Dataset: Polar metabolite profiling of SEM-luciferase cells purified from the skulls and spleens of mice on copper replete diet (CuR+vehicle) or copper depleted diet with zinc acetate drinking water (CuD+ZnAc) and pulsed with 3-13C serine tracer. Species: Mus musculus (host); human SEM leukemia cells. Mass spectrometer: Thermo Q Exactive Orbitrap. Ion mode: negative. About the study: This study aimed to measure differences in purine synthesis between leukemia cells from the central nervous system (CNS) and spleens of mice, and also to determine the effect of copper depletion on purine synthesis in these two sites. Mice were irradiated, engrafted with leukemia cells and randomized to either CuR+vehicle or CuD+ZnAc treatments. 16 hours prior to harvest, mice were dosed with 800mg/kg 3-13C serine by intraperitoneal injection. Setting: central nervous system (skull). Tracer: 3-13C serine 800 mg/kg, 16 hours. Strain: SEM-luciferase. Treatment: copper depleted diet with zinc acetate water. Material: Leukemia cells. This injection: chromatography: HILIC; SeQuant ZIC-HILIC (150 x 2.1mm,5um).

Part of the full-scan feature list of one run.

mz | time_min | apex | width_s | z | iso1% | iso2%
265.057 | 7.94 | 4.6e6 | 15 | 1 | 14 | -
374.116 | 7.97 | 7.7e6 | 13 | 1 | 19 | 5
678.141 | 7.97 | 6.3e6 | 9 | 1 | 34 | 15
245.031 | 7.99 | 8.7e6 | 15 | 1 | 10 | -
693.125 | 7.99 | 6.0e6 | 8 | 1 | 34 | 13
346.057 | 8.01 | 1.7e8 | 10 | 1 | 16 | 4
257.982 | 8.03 | 8.4e6 | 23 | 1 | 15 | 10
94.981 | 8.05 | 8.4e6 | 19 | - | - | -
471.072 | 8.07 | 2.7e7 | 9 | 1 | 21 | 4
145.062 | 8.07 | 2.3e7 | 10 | 1 | 5 | -
522.090 | 8.07 | 2.3e7 | 10 | 1 | 23 | 6
662.106 | 8.07 | 1.4e7 | 9 | 1 | 31 | -
540.055 | 8.07 | 7.5e6 | 10 | 1 | 20 | -
191.020 | 8.09 | 4.1e7 | 22 | 1 | 8 | -
367.053 | 8.09 | 3.1e7 | 15 | - | - | -
456.088 | 8.09 | 2.5e7 | 24 | 1 | 18 | 10
838.142 | 8.09 | 9.1e6 | 11 | 1 | 44 | -
375.039 | 8.09 | 7.8e6 | 8 | 1 | 17 | -
271.005 | 8.13 | 1.1e7 | 21 | - | - | -
787.123 | 8.13 | 7.2e6 | 9 | 1 | 38 | -
124.008 | 8.15 | 6.2e8 | 16 | 1 | 2 | 5
175.085 | 8.15 | 7.6e6 | 8 | - | - | -
71.014 | 8.15 | 7.1e6 | 6 | - | - | -
749.087 | 8.15 | 6.1e6 | 9 | - | - | -
251.018 | 8.15 | 4.7e6 | 11 | - | - | -
300.040 | 8.17 | 1.8e8 | 17 | 1 | 9 | -
249.023 | 8.17 | 4.6e7 | 15 | - | - | -
624.070 | 8.17 | 8.7e6 | 11 | 1 | 22 | 23
550.070 | 8.17 | 5.7e6 | 9 | - | - | -
125.007 | 8.17 | 5.0e6 | 17 | - | - | -
501.048 | 8.17 | 5.0e6 | 11 | - | - | -
87.009 | 8.18 | 3.0e7 | 8 | - | - | -
175.040 | 8.18 | 9.5e6 | 14 | - | - | -
499.053 | 8.20 | 2.3e7 | 10 | - | - | -
175.013 | 8.20 | 1.7e7 | 22 | - | - | -
175.008 | 8.20 | 8.0e6 | 27 | - | - | -
302.036 | 8.24 | 8.9e6 | 16 | - | - | -
353.063 | 8.26 | 1.1e7 | 30 | - | - | -
302.045 | 8.26 | 4.7e6 | 19 | - | - | -
175.025 | 8.28 | 9.9e9 | 13 | 1 | 7 | 1
351.058 | 8.28 | 3.1e8 | 29 | - | - | -
115.004 | 8.28 | 2.1e8 | 14 | 1 | 5 | -
87.009 | 8.28 | 3.7e7 | 13 | - | - | -
174.964 | 8.32 | 2.0e7 | 29 | - | - | -
175.019 | 8.34 | 6.3e7 | 10 | - | - | -
352.062 | 8.36 | 4.3e7 | 27 | - | - | -
175.010 | 8.36 | 1.1e7 | 14 | - | - | -
322.022 | 8.36 | 9.6e6 | 31 | - | - | -
115.004 | 8.37 | 2.1e8 | 15 | - | - | -
175.089 | 8.37 | 1.8e7 | 19 | - | - | -
71.014 | 8.37 | 7.8e6 | 27 | - | - | -
174.018 | 8.41 | 2.8e7 | 37 | - | - | -
211.002 | 8.41 | 1.1e7 | 33 | - | - | -
175.000 | 8.41 | 6.3e6 | 9 | - | - | -
359.044 | 8.43 | 2.9e7 | 50 | - | - | -
113.025 | 8.43 | 1.6e7 | 32 | - | - | -
175.047 | 8.43 | 6.3e6 | 31 | - | - | -
175.043 | 8.45 | 9.3e6 | 8 | - | - | -
87.009 | 8.47 | 3.9e7 | 15 | - | - | -
175.036 | 8.49 | 2.6e7 | 32 | - | - | -
358.048 | 8.49 | 7.5e6 | 49 | - | - | -
175.049 | 8.51 | 5.3e6 | 11 | - | - | -
360.047 | 8.51 | 4.9e6 | 24 | - | - | -
153.997 | 8.53 | 3.4e7 | 21 | - | - | -
373.040 | 8.53 | 2.8e7 | 18 | 1 | 19 | -
127.004 | 8.53 | 2.0e7 | 34 | - | - | -
174.999 | 8.53 | 7.3e6 | 7 | - | - | -
175.019 | 8.55 | 5.3e7 | 10 | - | - | -
175.040 | 8.55 | 1.0e7 | 11 | - | - | -
112.988 | 8.55 | 9.2e6 | 43 | - | - | -
174.965 | 8.57 | 9.9e6 | 19 | - | - | -
129.020 | 8.62 | 2.7e7 | 19 | - | - | -
534.125 | 8.64 | 5.4e7 | 11 | 1 | 20 | 4
156.023 | 8.64 | 4.0e7 | 6 | 1 | 6 | -
146.040 | 8.64 | 9.2e6 | 7 | - | - | -
893.228 | 8.64 | 6.0e6 | 11 | - | - | -
406.010 | 8.64 | 5.2e6 | 10 | - | - | -
164.012 | 8.66 | 1.3e7 | 13 | 2 | 13 | -
483.107 | 8.66 | 8.2e6 | 15 | 1 | 17 | -
182.010 | 8.66 | 4.9e6 | 19 | - | - | -
146.046 | 8.68 | 1.5e9 | 13 | 1 | 6 | 1
102.056 | 8.68 | 9.3e7 | 11 | 1 | 5 | -
313.054 | 8.68 | 6.7e7 | 11 | 1 | 19 | 11
367.053 | 8.68 | 3.2e7 | 42 | 1 | 18 | 4
154.999 | 8.68 | 1.7e7 | 22 | - | - | -
74.025 | 8.68 | 1.2e7 | 10 | - | - | -
138.020 | 8.68 | 9.3e6 | 14 | 1 | 9 | -
157.022 | 8.68 | 9.0e6 | 8 | - | - | -
329.032 | 8.68 | 7.9e6 | 11 | - | - | -
385.064 | 8.68 | 6.0e6 | 61 | - | - | -
147.044 | 8.68 | 5.8e6 | 11 | - | - | -
344.061 | 8.68 | 5.3e6 | 16 | - | - | -
157.015 | 8.68 | 4.7e6 | 31 | - | - | -
128.036 | 8.70 | 2.0e8 | 18 | 1 | 5 | -
115.004 | 8.70 | 7.8e7 | 7 | - | - | -
153.997 | 8.70 | 7.2e7 | 10 | - | - | -
358.092 | 8.70 | 1.1e7 | 16 | 1 | 12 | -
505.146 | 8.70 | 9.8e6 | 11 | 1 | 21 | -
156.524 | 8.70 | 6.7e6 | 10 | - | - | -
291.084 | 8.70 | 6.6e6 | 13 | - | - | -
129.020 | 8.74 | 2.9e7 | 8 | - | - | -
329.113 | 8.74 | 2.0e7 | 10 | 1 | 12 | -
96.970 | 8.74 | 1.9e7 | 11 | - | - | -
168.044 | 8.74 | 1.3e7 | 15 | - | - | -
277.057 | 8.74 | 8.8e6 | 37 | - | - | -
717.195 | 8.74 | 7.5e6 | 10 | - | - | -
688.216 | 8.74 | 4.8e6 | 9 | 1 | 29 | -
315.082 | 8.74 | 4.7e6 | 9 | - | - | -
175.089 | 8.74 | 4.6e6 | 9 | - | - | -
182.059 | 8.76 | 1.9e7 | 23 | 1 | 7 | -
244.060 | 8.76 | 1.5e7 | 21 | - | - | -
214.049 | 8.78 | 6.0e7 | 14 | 1 | 6 | -
390.082 | 8.78 | 1.8e7 | 14 | 1 | 14 | 3
104.036 | 8.78 | 6.3e6 | 16 | - | - | -
573.150 | 8.78 | 5.1e6 | 11 | - | - | -
101.025 | 8.79 | 1.7e7 | 15 | - | - | -
106.996 | 8.79 | 1.4e7 | 24 | - | - | -
87.009 | 8.79 | 1.0e7 | 13 | - | - | -
153.997 | 8.81 | 1.8e8 | 7 | - | - | -
124.008 | 8.83 | 3.1e7 | 10 | - | - | -
131.083 | 8.83 | 2.9e7 | 6 | 1 | 8 | -
174.041 | 8.83 | 2.5e7 | 11 | - | - | -
88.041 | 8.83 | 5.4e6 | 42 | - | - | -
160.062 | 8.85 | 1.1e7 | 10 | 1 | 7 | -
132.031 | 8.87 | 1.1e8 | 11 | 1 | 5 | 1
272.055 | 8.87 | 7.3e6 | 14 | - | - | -
174.089 | 8.93 | 2.8e7 | 15 | - | - | -
686.126 | 8.93 | 1.6e7 | 15 | 1 | 27 | 12
503.056 | 8.95 | 4.3e8 | 16 | 1 | 21 | 8
153.997 | 8.95 | 4.2e8 | 17 | 1 | 6 | 4
304.062 | 8.95 | 3.8e8 | 16 | 1 | 12 | 4
123.999 | 8.95 | 1.3e7 | 34 | 1 | 10 | 7
94.981 | 8.95 | 1.1e7 | 29 | - | - | -
300.050 | 8.95 | 8.3e6 | 17 | 1 | 11 | -
343.996 | 8.95 | 6.0e6 | 14 | - | - | -
112.988 | 8.95 | 4.8e6 | 26 | - | - | -
525.038 | 8.95 | 4.8e6 | 18 | 1 | 32 | -
251.024 | 8.97 | 2.3e7 | 15 | 2 | 18 | -
435.080 | 8.98 | 1.4e7 | 15 | 1 | 20 | 5
307.066 | 8.98 | 7.0e6 | 14 | 1 | 9 | -
347.040 | 9.00 | 2.8e7 | 11 | 1 | 12 | 5
75.009 | 9.02 | 1.1e7 | 15 | - | - | -
127.004 | 9.02 | 8.1e6 | 11 | - | - | -
675.074 | 9.04 | 1.5e7 | 10 | 1 | 33 | 11
375.039 | 9.04 | 9.7e6 | 24 | 1 | 11 | -
171.007 | 9.08 | 1.8e8 | 13 | 1 | 3 | -
343.021 | 9.08 | 1.3e7 | 10 | 1 | 8 | 6
176.994 | 9.08 | 1.1e7 | 13 | 2 | 18 | -
363.035 | 9.08 | 9.4e6 | 17 | 1 | 12 | -
87.009 | 9.08 | 8.6e6 | 7 | - | - | -
352.998 | 9.10 | 3.6e7 | 14 | 1 | 12 | 59
175.995 | 9.10 | 1.9e7 | 14 | 1 | 2 | 42
101.025 | 9.10 | 1.4e7 | 6 | - | - | -
356.994 | 9.10 | 1.4e7 | 13 | 1 | 13 | 4
75.009 | 9.10 | 1.1e7 | 8 | - | - | -
96.970 | 9.12 | 9.6e6 | 7 | - | - | -
106.996 | 9.14 | 1.6e7 | 6 | - | - | -
87.009 | 9.16 | 1.4e7 | 5 | - | - | -
111.009 | 9.16 | 9.6e6 | 43 | - | - | -
429.060 | 9.19 | 1.3e7 | 13 | 1 | 13 | -
94.981 | 9.19 | 1.1e7 | 11 | - | - | -
337.057 | 9.21 | 2.8e7 | 13 | 1 | 11 | 31
87.009 | 9.21 | 2.0e7 | 6 | - | - | -
487.102 | 9.21 | 1.2e7 | 13 | 1 | 19 | 4
134.048 | 9.23 | 1.1e7 | 13 | 1 | 11 | 3
323.030 | 9.25 | 5.0e7 | 14 | 1 | 10 | 2
426.024 | 9.27 | 2.4e8 | 15 | 1 | 16 | 6
346.057 | 9.27 | 3.2e7 | 14 | 1 | 17 | 4
290.969 | 9.27 | 7.8e6 | 14 | - | - | -
853.059 | 9.27 | 7.4e6 | 11 | 1 | 39 | -
101.025 | 9.29 | 1.6e7 | 6 | - | - | -
99.009 | 9.29 | 9.1e6 | 14 | - | - | -
175.025 | 9.31 | 1.8e8 | 9 | - | - | -
134.048 | 9.31 | 1.1e7 | 11 | - | - | -
313.045 | 9.31 | 9.8e6 | 13 | 1 | 10 | -
96.970 | 9.31 | 7.1e6 | 7 | - | - | -
515.057 | 9.31 | 6.3e6 | 13 | 1 | 20 | -
277.944 | 9.33 | 3.5e7 | 16 | 1 | 7 | 8
101.025 | 9.33 | 1.9e7 | 8 | - | - | -
117.020 | 9.35 | 4.5e7 | 14 | 1 | 5 | 1
111.009 | 9.35 | 2.0e7 | 11 | - | - | -
427.055 | 9.37 | 1.4e7 | 15 | - | - | -
127.004 | 9.37 | 7.2e6 | 5 | - | - | -
606.077 | 9.39 | 1.3e8 | 15 | 1 | 20 | 6
302.534 | 9.39 | 5.3e7 | 14 | 2 | 21 | -
140.012 | 9.39 | 6.6e6 | 3 | - | - | -
147.030 | 9.41 | 1.6e8 | 23 | 1 | 6 | 1
409.045 | 9.41 | 4.3e7 | 14 | 1 | 16 | 4
87.009 | 9.41 | 4.1e7 | 22 | 1 | 3 | 1
165.041 | 9.41 | 1.3e7 | 26 | - | - | -
99.009 | 9.41 | 1.2e7 | 7 | - | - | -
408.049 | 9.41 | 1.1e7 | 14 | - | - | -
94.981 | 9.41 | 1.1e7 | 8 | - | - | -
419.070 | 9.41 | 5.9e6 | 16 | 1 | 14 | -
191.020 | 9.42 | 1.5e8 | 26 | 1 | 7 | 1
129.020 | 9.42 | 1.3e8 | 25 | 1 | 5 | -
391.034 | 9.42 | 3.8e7 | 15 | 1 | 16 | 4
383.048 | 9.42 | 1.9e7 | 19 | 1 | 15 | 3
401.059 | 9.42 | 1.6e7 | 17 | 1 | 13 | -
390.038 | 9.42 | 9.9e6 | 15 | - | - | -
